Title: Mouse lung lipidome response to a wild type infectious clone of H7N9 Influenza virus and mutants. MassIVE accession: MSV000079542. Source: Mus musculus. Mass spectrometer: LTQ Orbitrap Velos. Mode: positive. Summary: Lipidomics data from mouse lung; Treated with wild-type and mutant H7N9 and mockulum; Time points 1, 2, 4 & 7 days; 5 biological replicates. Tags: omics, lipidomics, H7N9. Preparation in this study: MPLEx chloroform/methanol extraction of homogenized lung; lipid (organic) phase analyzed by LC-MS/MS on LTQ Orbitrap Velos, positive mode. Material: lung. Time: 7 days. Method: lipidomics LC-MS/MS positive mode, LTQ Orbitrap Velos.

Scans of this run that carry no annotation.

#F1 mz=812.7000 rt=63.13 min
184.023 [463]; 184.937 [41]; 207.952 [41]; 208.869 [11];
271.318 [12]; 282.354 [16]; 341.352 [22]; 441.277 [12];
505.075 [11]; 605.625 [61]; 627.581 [999]; 628.522 [30];
629.522 [32]; 632.703 [16]; 650.732 [58]; 670.903 [23];
671.746 [112]; 683.708 [13]; 696.645 [11]; 714.760 [46];
752.635 [138]; 753.692 [623]; 754.642 [77]; 769.645 [22];
771.124 [10]; 794.743 [352]; 795.693 [79]; 803.662 [10]

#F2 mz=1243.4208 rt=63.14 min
355.058 [134]; 384.304 [186]; 623.354 [144]; 700.009 [110];
787.171 [55]; 835.906 [58]; 845.411 [190]; 885.911 [386];
949.811 [208]; 997.924 [267]; 1002.743 [195]; 1011.969 [130];
1029.699 [174]; 1037.064 [257]; 1138.090 [180]; 1227.399 [999]

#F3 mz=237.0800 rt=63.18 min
116.968 [537]; 134.979 [78]; 152.989 [21]; 195.036 [999];
237.082 [172]

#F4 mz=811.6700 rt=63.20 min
183.984 [252]; 184.961 [11]; 626.588 [13]; 627.578 [38];
628.616 [47]; 669.678 [21]; 670.671 [148]; 750.699 [45];
751.620 [658]; 752.586 [999]; 753.343 [26]; 793.703 [52]

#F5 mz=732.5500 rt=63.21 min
184.023 [999]; 313.245 [24]; 340.370 [14]; 341.291 [21];
364.255 [170]; 365.279 [31]; 366.308 [16]; 368.359 [11];
369.344 [52]; 392.295 [77]; 393.285 [40]; 394.300 [22];
420.295 [136]; 435.405 [17]; 591.591 [143]; 599.662 [14];
713.885 [11]; 714.637 [83]; 715.641 [41]

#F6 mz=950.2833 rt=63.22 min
283.160 [96]; 312.110 [112]; 341.051 [161]; 371.142 [149];
395.198 [98]; 598.627 [94]; 606.618 [140]; 644.364 [161];
667.618 [210]; 669.658 [135]; 738.388 [134]; 741.458 [108];
775.600 [195]; 812.079 [338]; 816.636 [188]; 832.475 [205];
851.850 [101]; 859.746 [98]; 874.268 [217]; 882.624 [153];
890.177 [231]; 891.666 [854]; 892.721 [144]; 915.634 [144];
917.675 [218]; 923.803 [117]; 933.113 [999]; 933.864 [713]

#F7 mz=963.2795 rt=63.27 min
476.059 [129]; 573.585 [123]; 616.637 [196]; 634.950 [139];
653.208 [115]; 680.668 [135]; 711.390 [254]; 712.172 [130];
769.892 [117]; 781.747 [128]; 797.744 [128]; 800.762 [170];
823.486 [132]; 836.629 [198]; 844.774 [121]; 845.922 [166];
873.678 [115]; 875.737 [236]; 889.820 [151]; 902.795 [207];
903.755 [405]; 904.651 [226]; 919.937 [132]; 927.919 [173];
928.855 [138]; 944.948 [399]; 945.909 [999]; 946.802 [183]

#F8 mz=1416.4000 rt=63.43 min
869.751 [255]; 876.615 [162]; 1355.538 [641]; 1356.933 [699];
1373.009 [595]; 1400.411 [999]

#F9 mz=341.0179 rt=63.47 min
91.057 [27]; 95.086 [14]; 109.102 [10]; 324.987 [818];
341.018 [999]

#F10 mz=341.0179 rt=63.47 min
97.113 [24]; 123.081 [56]; 137.134 [86]; 191.197 [45];
209.094 [29]; 223.179 [25]; 259.227 [48]; 265.238 [35];
267.239 [85]; 268.139 [30]; 279.180 [24]; 280.221 [24];
281.214 [147]; 282.180 [56]; 283.277 [30]; 285.265 [73];
287.190 [24]; 291.195 [28]; 295.270 [64]; 299.135 [55];
304.245 [25]; 305.181 [34]; 313.238 [24]; 322.360 [234];
323.216 [215]; 324.996 [999]; 325.984 [779]; 326.864 [41]

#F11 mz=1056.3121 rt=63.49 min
248.943 [91]; 251.050 [111]; 251.995 [87]; 265.086 [91];
266.956 [187]; 267.919 [168]; 280.994 [265]; 282.039 [177];
324.926 [133]; 341.035 [673]; 342.065 [450]; 355.049 [957];
356.124 [735]; 371.037 [837]; 372.058 [654]; 415.072 [165];
429.152 [926]; 430.110 [632]; 431.178 [100]; 445.062 [999];
446.155 [626]; 503.188 [201]; 504.193 [206]; 519.218 [199];
520.358 [140]; 996.982 [92]; 1038.821 [162]; 1039.978 [166]

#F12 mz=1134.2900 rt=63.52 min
267.001 [277]; 268.974 [265]; 281.017 [499]; 281.982 [186];
283.150 [339]; 324.982 [183]; 340.974 [535]; 341.991 [297];
342.974 [436]; 355.042 [873]; 356.097 [687]; 357.154 [917];
358.124 [298]; 371.081 [891]; 372.028 [680]; 373.122 [832];
374.069 [337]; 429.083 [509]; 430.085 [332]; 431.079 [706];
432.151 [177]; 445.132 [520]; 446.108 [599]; 447.128 [999];
448.201 [342]; 449.184 [223]; 505.162 [203]; 521.284 [215]

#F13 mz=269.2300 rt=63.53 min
93.094 [391]; 107.040 [151]; 109.102 [186]; 119.076 [153];
121.073 [135]; 123.146 [132]; 133.067 [108]; 135.085 [99];
145.091 [113]; 147.073 [134]; 149.130 [109]; 157.112 [133];
159.085 [262]; 161.151 [203]; 163.177 [96]; 173.091 [358];
175.130 [458]; 177.151 [371]; 185.159 [147]; 187.153 [292];
189.155 [364]; 199.123 [312]; 201.161 [111]; 213.106 [999];
227.170 [289]; 233.277 [139]; 241.213 [114]; 251.190 [450]

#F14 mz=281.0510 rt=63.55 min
123.060 [69]; 127.085 [28]; 143.085 [42]; 149.152 [66];
151.100 [111]; 153.019 [48]; 163.198 [48]; 169.186 [71];
171.090 [26]; 174.088 [25]; 185.087 [20]; 189.215 [68];
201.241 [32]; 207.007 [112]; 209.043 [80]; 220.152 [108];
221.273 [59]; 223.246 [34]; 224.224 [25]; 235.251 [83];
238.034 [31]; 239.227 [144]; 239.991 [30]; 245.230 [242];
246.299 [67]; 250.314 [30]; 263.229 [999]; 264.169 [189]

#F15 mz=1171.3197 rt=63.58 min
490.357 [234]; 559.947 [190]; 597.013 [149]; 623.563 [244];
628.540 [168]; 632.493 [146]; 636.540 [199]; 684.882 [258];
686.571 [199]; 711.538 [160]; 835.649 [186]; 837.043 [189];
837.853 [354]; 845.278 [255]; 985.305 [275]; 1075.724 [175];
1085.926 [174]; 1088.889 [274]; 1095.547 [169]; 1096.585 [325];
1112.397 [467]; 1113.233 [498]; 1124.165 [315]; 1125.995 [183];
1136.488 [175]; 1140.314 [182]; 1153.147 [999]; 1154.203 [471]

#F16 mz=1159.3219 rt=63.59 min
250.971 [139]; 267.024 [176]; 280.975 [330]; 324.940 [346];
341.046 [620]; 355.072 [999]; 356.083 [469]; 371.084 [646];
372.151 [385]; 416.061 [162]; 429.146 [594]; 430.188 [318];
445.124 [891]; 446.193 [316]; 503.253 [267]; 504.096 [195];
518.627 [137]; 519.277 [276]; 520.268 [160]; 678.604 [139];
774.023 [159]; 834.767 [166]; 838.904 [191]; 920.210 [135];
996.970 [304]; 998.057 [208]; 1054.339 [146]; 1141.588 [283]

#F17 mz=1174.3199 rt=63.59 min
355.097 [747]; 429.127 [262]; 446.743 [373]; 549.133 [266];
569.973 [373]; 635.594 [312]; 637.193 [999]; 735.594 [375];
784.469 [418]; 798.769 [294]; 814.835 [581]; 875.693 [510];
907.966 [398]; 910.693 [474]; 921.645 [556]; 949.430 [394];
955.669 [313]; 964.918 [302]; 1011.831 [310]; 1019.021 [309];
1056.036 [287]; 1061.700 [616]; 1099.704 [334]; 1117.383 [262];
1125.419 [392]; 1139.117 [397]; 1142.948 [274]; 1156.021 [402]

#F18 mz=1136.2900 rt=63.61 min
124.896 [821]; 204.234 [812]; 249.071 [830]; 249.935 [761];
553.072 [860]; 710.570 [999]; 743.876 [765]; 810.521 [870];
841.735 [721]; 924.980 [894]; 1013.561 [866]; 1070.046 [805]

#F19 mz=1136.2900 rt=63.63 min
267.026 [260]; 267.990 [243]; 269.003 [297]; 341.051 [356];
342.093 [321]; 342.994 [586]; 344.053 [323]; 345.061 [262];
355.122 [456]; 356.168 [533]; 357.031 [999]; 358.154 [533];
359.124 [290]; 371.175 [314]; 372.108 [479]; 373.070 [937];
374.067 [600]; 375.134 [320]; 429.175 [300]; 430.127 [238];
431.103 [606]; 432.074 [497]; 433.129 [290]; 445.153 [313];
446.102 [395]; 447.168 [957]; 448.158 [505]; 449.204 [358]

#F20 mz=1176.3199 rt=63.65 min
281.171 [588]; 310.355 [759]; 325.174 [377]; 341.042 [894];
355.110 [999]; 390.375 [483]; 521.375 [357]; 549.343 [443];
632.684 [409]; 633.759 [386]; 675.854 [386]; 757.348 [408];
771.964 [392]; 803.335 [443]; 809.999 [357]; 810.766 [549];
835.914 [661]; 840.827 [396]; 878.858 [364]; 897.831 [590];
1035.170 [362]; 1096.029 [383]; 1113.397 [589]; 1116.035 [601];
1130.213 [409]; 1141.267 [820]; 1157.960 [402]; 1158.976 [577]

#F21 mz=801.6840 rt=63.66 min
183.974 [999]; 659.600 [14]; 660.659 [196]; 677.771 [10];
741.584 [16]; 742.628 [11]; 758.693 [18]; 759.674 [14];
782.930 [16]; 783.737 [219]; 784.679 [14]

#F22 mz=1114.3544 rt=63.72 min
281.046 [319]; 341.044 [312]; 355.136 [870]; 356.330 [123];
429.147 [864]; 445.100 [245]; 503.165 [260]; 519.136 [213];
577.303 [234]; 729.489 [120]; 776.564 [120]; 829.571 [204];
832.807 [201]; 835.770 [203]; 836.819 [259]; 853.821 [141];
858.140 [127]; 987.087 [152]; 1011.539 [154]; 1034.296 [208];
1037.408 [190]; 1051.007 [140]; 1053.785 [459]; 1078.130 [340];
1079.078 [176]; 1082.910 [119]; 1095.998 [770]; 1096.976 [999]

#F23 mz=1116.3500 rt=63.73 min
250.988 [254]; 267.047 [346]; 281.035 [465]; 340.981 [875];
355.104 [974]; 357.057 [323]; 371.148 [382]; 373.070 [314];
429.170 [503]; 430.056 [323]; 431.218 [323]; 445.073 [533];
446.426 [377]; 489.137 [544]; 503.146 [418]; 504.166 [335];
577.718 [375]; 612.857 [301]; 630.699 [439]; 825.804 [317];
835.913 [475]; 856.846 [306]; 954.969 [400]; 1038.217 [316];
1039.271 [940]; 1055.900 [413]; 1098.054 [999]; 1099.232 [418]

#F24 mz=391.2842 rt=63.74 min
113.055 [327]; 148.959 [890]; 166.970 [172]; 233.072 [21];
251.094 [10]; 261.050 [226]; 265.172 [10]; 279.101 [999];
289.156 [11]; 293.277 [16]; 299.293 [11]; 328.245 [16];
333.217 [13]; 346.217 [11]; 373.335 [87]; 374.170 [17]

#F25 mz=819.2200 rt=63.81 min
184.030 [495]; 185.003 [175]; 186.074 [85]; 221.094 [44];
267.017 [106]; 267.970 [46]; 281.049 [264]; 282.049 [145];
341.032 [62]; 342.112 [35]; 355.088 [999]; 356.088 [734];
415.069 [27]; 416.114 [30]; 429.106 [112]; 430.117 [122];
503.126 [117]; 504.147 [188]; 577.181 [34]; 578.158 [45];
633.743 [56]; 677.591 [58]; 759.684 [44]; 760.715 [47];
775.582 [78]; 776.644 [48]; 800.791 [49]; 801.791 [32]

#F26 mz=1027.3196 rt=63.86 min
110.846 [13]; 110.901 [15]; 113.062 [13]; 122.061 [13];
127.906 [14]; 149.045 [18]; 163.061 [48]; 188.993 [16];
207.071 [14]; 208.961 [14]; 223.064 [50]; 225.045 [26];
237.079 [999]; 238.080 [228]; 239.076 [195]; 294.047 [14];
311.098 [60]; 311.804 [14]; 312.094 [19]; 340.288 [13];
506.670 [15]; 567.958 [15]; 612.157 [14]; 654.230 [17];
669.786 [17]; 682.628 [14]; 748.496 [14]; 811.052 [14]

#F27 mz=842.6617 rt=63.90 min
183.985 [999]; 185.022 [20]; 504.454 [14]; 560.376 [11];
578.517 [22]; 655.622 [35]; 656.700 [43]; 657.617 [414];
658.662 [16]; 659.675 [11]; 701.622 [23]; 744.470 [10];
757.555 [58]; 782.666 [36]; 783.624 [68]; 784.732 [42];
799.721 [10]; 823.964 [31]; 824.804 [70]; 825.739 [11]

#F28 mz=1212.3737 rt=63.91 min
505.362 [342]; 517.326 [296]; 532.662 [347]; 561.538 [260];
573.479 [355]; 591.504 [283]; 610.093 [355]; 614.679 [331];
619.316 [503]; 660.685 [288]; 759.352 [514]; 852.402 [332];
866.869 [404]; 876.774 [623]; 881.261 [497]; 886.625 [384];
898.748 [441]; 928.962 [331]; 962.273 [260]; 1078.123 [268];
1089.953 [574]; 1137.160 [443]; 1153.022 [999]; 1154.057 [298];
1170.045 [548]; 1170.958 [529]; 1195.111 [795]; 1196.200 [448]

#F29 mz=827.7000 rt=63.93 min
184.000 [999]; 185.064 [15]; 628.660 [16]; 642.666 [37];
647.669 [15]; 684.737 [13]; 685.672 [39]; 686.656 [345];
767.021 [21]; 767.642 [125]; 768.682 [101]; 769.554 [32];
782.704 [10]; 783.671 [32]; 784.629 [35]; 785.646 [21];
797.429 [17]; 798.376 [15]; 808.930 [28]; 809.754 [378];
810.790 [16]

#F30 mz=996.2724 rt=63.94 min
207.050 [55]; 237.027 [999]; 267.085 [46]; 281.030 [49];
311.068 [178]; 341.067 [30]; 355.034 [171]; 371.057 [120];
385.108 [47]; 415.048 [31]; 429.183 [159]; 445.158 [94];
459.210 [43]; 503.181 [74]; 519.207 [49]; 533.216 [71];
607.128 [93]; 681.268 [62]; 755.405 [32]; 813.779 [63];
834.740 [42]; 850.666 [33]; 872.684 [35]; 936.114 [50];
960.323 [34]; 964.375 [32]; 977.954 [193]; 978.884 [91]

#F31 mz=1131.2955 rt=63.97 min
251.015 [164]; 266.965 [443]; 268.097 [96]; 269.060 [87];
281.107 [291]; 282.191 [112]; 283.125 [133]; 325.035 [206];
326.970 [122]; 341.071 [441]; 342.053 [257]; 343.045 [152];
355.077 [901]; 356.042 [463]; 357.066 [469]; 371.106 [999];
372.086 [349]; 373.164 [393]; 429.072 [323]; 430.082 [173];
431.230 [130]; 445.165 [725]; 446.216 [515]; 447.152 [255];
503.160 [62]; 504.284 [84]; 519.221 [79]; 521.238 [159]

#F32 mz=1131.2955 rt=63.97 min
249.053 [32]; 250.966 [192]; 265.085 [31]; 266.978 [243];
267.955 [116]; 281.048 [310]; 282.025 [75]; 325.033 [194];
326.112 [105]; 327.028 [73]; 340.983 [570]; 342.049 [202];
355.058 [999]; 356.042 [485]; 371.104 [934]; 372.124 [467];
415.132 [51]; 416.086 [41]; 429.079 [610]; 430.188 [371];
445.090 [552]; 446.171 [391]; 503.229 [200]; 504.166 [97];
519.164 [166]; 520.295 [147]; 594.216 [38]; 1113.097 [52]

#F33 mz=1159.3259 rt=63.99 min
251.049 [305]; 341.991 [476]; 344.064 [212]; 355.120 [788];
356.043 [663]; 357.161 [971]; 371.143 [543]; 372.117 [539];
373.096 [428]; 429.260 [253]; 430.164 [331]; 431.207 [645];
445.119 [999]; 446.085 [439]; 448.176 [293]; 503.280 [332];
504.217 [256]; 728.680 [314]; 849.560 [366]; 880.726 [229];
890.788 [267]; 992.066 [267]; 999.676 [346]; 1042.661 [211];
1086.593 [327]; 1112.353 [482]; 1126.336 [321]; 1144.167 [361]

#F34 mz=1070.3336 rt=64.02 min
223.070 [68]; 249.049 [45]; 251.001 [67]; 267.043 [417];
281.113 [326]; 284.973 [82]; 324.968 [226]; 341.065 [540];
355.035 [823]; 355.781 [63]; 371.100 [796]; 371.867 [84];
415.123 [40]; 417.304 [88]; 429.054 [804]; 443.162 [41];
445.092 [999]; 460.272 [33]; 502.453 [40]; 503.160 [215];
519.162 [307]; 572.697 [33]; 593.250 [54]; 734.567 [30];
982.103 [53]; 1021.261 [40]; 1052.323 [344]; 1053.023 [99]

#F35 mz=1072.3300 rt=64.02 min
267.035 [243]; 268.002 [116]; 268.986 [123]; 281.000 [415];
282.057 [173]; 325.017 [267]; 325.990 [162]; 326.999 [119];
340.991 [720]; 342.020 [138]; 342.983 [351]; 355.096 [999];
356.065 [296]; 357.076 [507]; 371.138 [894]; 372.165 [496];
373.144 [479]; 429.067 [556]; 430.152 [373]; 431.260 [269];
445.073 [904]; 446.094 [751]; 447.139 [530]; 504.191 [178];
505.293 [142]; 519.180 [168]; 521.196 [201]; 995.652 [154]

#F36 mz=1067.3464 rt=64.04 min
402.299 [121]; 403.266 [190]; 417.360 [149]; 431.428 [188];
559.656 [135]; 659.575 [181]; 716.501 [174]; 757.772 [438];
759.693 [216]; 779.795 [124]; 785.671 [245]; 786.786 [108];
798.779 [123]; 835.891 [170]; 851.485 [119]; 860.469 [220];
866.092 [107]; 881.947 [107]; 900.771 [143]; 955.648 [113];
1007.598 [354]; 1008.949 [144]; 1011.737 [899]; 1021.128 [127];
1048.214 [128]; 1049.019 [999]; 1050.049 [744]; 1050.808 [158]

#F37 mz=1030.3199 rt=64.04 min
103.142 [41]; 163.059 [59]; 197.027 [35]; 223.063 [58];
237.079 [999]; 238.079 [373]; 239.076 [364]; 248.814 [41];
251.792 [44]; 285.024 [39]; 318.353 [39]; 351.773 [42];
464.139 [44]; 538.378 [41]; 670.940 [44]; 902.611 [35]

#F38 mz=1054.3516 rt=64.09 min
266.928 [129]; 281.003 [432]; 355.035 [479]; 402.307 [85];
403.332 [109]; 429.136 [368]; 503.143 [358]; 681.430 [135];
744.062 [114]; 782.807 [107]; 810.580 [96]; 814.911 [193];
823.979 [90]; 837.787 [88]; 867.869 [177]; 882.540 [96];
896.705 [161]; 961.932 [130]; 966.555 [87]; 976.034 [96];
977.384 [999]; 991.934 [96]; 994.104 [259]; 994.914 [87];
1022.892 [153]; 1036.143 [684]; 1036.926 [479]; 1037.961 [110]

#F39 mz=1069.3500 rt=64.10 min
405.111 [163]; 415.472 [172]; 433.385 [222]; 435.118 [150];
538.291 [137]; 539.273 [200]; 542.167 [224]; 759.587 [490];
802.594 [293]; 813.420 [297]; 836.609 [205]; 846.815 [190];
848.154 [200]; 928.584 [180]; 932.639 [340]; 939.205 [195];
952.397 [247]; 955.977 [361]; 966.084 [257]; 981.080 [319];
993.760 [463]; 1005.954 [308]; 1009.271 [857]; 1012.498 [292];
1018.738 [494]; 1036.892 [216]; 1051.216 [595]; 1052.026 [999]

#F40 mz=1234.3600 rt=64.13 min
250.934 [78]; 281.062 [68]; 355.079 [178]; 371.119 [148];
372.088 [37]; 385.018 [66]; 429.147 [821]; 470.492 [102];
502.963 [361]; 651.321 [112]; 653.195 [141]; 656.353 [230];
658.450 [130]; 906.803 [81]; 939.882 [146]; 963.403 [63];
980.088 [95]; 1129.386 [47]; 1183.502 [37]; 1184.624 [194];
1185.326 [999]; 1190.037 [115]; 1198.740 [204]; 1199.548 [556];
1216.472 [463]

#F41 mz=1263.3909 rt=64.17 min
281.050 [91]; 342.095 [209]; 343.067 [70]; 355.047 [710];
356.042 [256]; 371.035 [56]; 415.927 [97]; 429.151 [999];
430.217 [59]; 431.284 [116]; 447.176 [95]; 503.109 [154];
504.217 [221]; 505.137 [452]; 579.122 [56]; 726.250 [39];
743.279 [121]; 769.937 [135]; 1054.229 [118]; 1068.238 [71];
1167.460 [77]; 1187.603 [314]; 1201.187 [65]; 1247.333 [111]

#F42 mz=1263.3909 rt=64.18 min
281.131 [333]; 282.161 [157]; 295.194 [66]; 341.181 [47];
342.240 [54]; 355.104 [999]; 356.066 [127]; 371.245 [51];
372.226 [107]; 415.044 [174]; 429.165 [866]; 430.114 [706];
444.351 [75]; 445.064 [110]; 446.286 [188]; 503.301 [622];
504.268 [420]; 577.433 [127]; 578.046 [47]; 638.296 [59];
725.185 [56]; 836.767 [152]; 904.523 [108]; 948.382 [197];
1165.347 [107]; 1168.459 [63]; 1186.428 [681]; 1200.516 [807]

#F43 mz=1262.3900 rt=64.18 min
267.131 [74]; 281.020 [259]; 294.845 [43]; 325.013 [110];
341.088 [364]; 341.719 [43]; 355.127 [515]; 355.841 [83];
371.211 [341]; 429.148 [999]; 503.225 [689]; 504.197 [45];
578.660 [45]; 621.404 [91]; 725.281 [69]; 795.940 [49];
829.540 [63]; 870.811 [80]; 873.093 [149]; 954.900 [54];
1005.232 [96]; 1172.478 [44]; 1185.192 [411]; 1199.384 [451];
1202.635 [55]; 1231.851 [43]; 1243.816 [82]; 1244.693 [94]

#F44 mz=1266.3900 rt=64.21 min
268.953 [291]; 270.992 [214]; 325.034 [274]; 340.992 [426];
342.974 [541]; 355.154 [660]; 356.249 [232]; 357.217 [414];
358.144 [492]; 372.458 [337]; 415.053 [384]; 429.070 [435];
430.102 [442]; 431.114 [733]; 432.050 [522]; 491.131 [274];
503.187 [352]; 504.100 [215]; 505.201 [399]; 652.948 [225];
771.177 [415]; 932.294 [220]; 1108.128 [305]; 1189.110 [999];
1201.969 [294]; 1203.265 [579]; 1248.202 [360]; 1266.389 [327]

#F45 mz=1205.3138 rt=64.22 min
262.858 [137]; 329.116 [375]; 340.943 [222]; 341.925 [723];
355.204 [964]; 356.190 [328]; 372.176 [999]; 417.066 [178];
429.183 [961]; 430.282 [418]; 431.175 [379]; 445.098 [612];
446.276 [199]; 503.090 [178]; 504.877 [515]; 519.123 [202];
519.925 [243]; 521.424 [141]; 532.474 [136]; 607.363 [203];
822.696 [250]; 982.379 [459]; 1064.227 [305]; 1118.242 [295];
1187.722 [305]; 1188.369 [422]; 1189.226 [173]; 1190.147 [283]

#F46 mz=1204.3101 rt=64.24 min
249.002 [511]; 325.365 [175]; 327.087 [180]; 341.315 [428];
342.001 [194]; 343.141 [256]; 355.226 [999]; 371.072 [779];
429.121 [889]; 431.065 [206]; 445.375 [908]; 460.281 [180];
516.565 [277]; 519.093 [435]; 534.097 [223]; 653.170 [388];
759.384 [270]; 838.957 [547]; 840.974 [382]; 910.864 [389];
1038.490 [285]; 1066.978 [158]; 1093.975 [382]; 1119.814 [261];
1144.927 [173]; 1147.387 [160]; 1186.351 [326]; 1187.122 [330]

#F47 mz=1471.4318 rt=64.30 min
447.207 [40]; 573.554 [102]; 599.740 [126]; 600.654 [58];
625.589 [130]; 807.588 [107]; 847.792 [50]; 849.699 [97];
855.746 [34]; 871.545 [158]; 873.500 [999]; 874.557 [68];
875.349 [151]; 899.572 [110]

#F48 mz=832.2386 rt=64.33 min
147.066 [28]; 149.045 [325]; 167.056 [72]; 184.073 [26];
207.032 [15]; 221.085 [407]; 223.063 [15]; 225.043 [188];
227.022 [12]; 239.095 [200]; 266.999 [45]; 281.052 [334];
285.010 [263]; 295.103 [20]; 299.062 [439]; 326.966 [30];
341.018 [159]; 344.977 [100]; 355.070 [999]; 359.029 [248];
373.081 [16]; 400.985 [92]; 415.037 [208]; 418.996 [55];
429.089 [55]; 460.952 [14]; 475.004 [15]; 489.056 [18]

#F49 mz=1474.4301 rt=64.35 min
599.600 [279]; 600.753 [103]; 601.606 [218]; 623.750 [31];
625.745 [87]; 847.626 [83]; 855.661 [79]; 857.576 [130];
873.520 [999]; 874.609 [157]; 875.529 [800]; 876.794 [39];
901.676 [40]; 1419.087 [25]

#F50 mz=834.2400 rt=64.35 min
149.045 [546]; 167.055 [123]; 184.073 [153]; 221.084 [607];
222.085 [140]; 223.081 [145]; 225.043 [287]; 239.095 [279];
281.051 [461]; 282.052 [157]; 283.049 [157]; 285.010 [296];
286.010 [111]; 287.007 [124]; 299.062 [551]; 300.063 [196];
301.059 [210]; 341.018 [171]; 344.976 [109]; 355.070 [999];
356.071 [501]; 357.068 [689]; 359.029 [268]; 360.029 [118];
361.027 [193]; 415.037 [157]; 416.037 [111]; 417.035 [183]

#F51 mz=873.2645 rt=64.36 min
184.159 [107]; 504.491 [87]; 506.354 [72]; 523.744 [88];
547.328 [66]; 557.119 [50]; 594.407 [50]; 599.715 [999];
616.650 [50]; 631.622 [56]; 633.650 [52]; 687.824 [226];
688.826 [101]; 689.809 [112]; 690.677 [78]; 731.866 [108];
732.798 [157]; 773.707 [52]; 812.815 [300]; 813.709 [886];
814.769 [255]; 815.651 [62]; 827.885 [60]; 829.685 [130];
830.715 [175]; 844.100 [73]; 854.875 [344]; 855.920 [226]
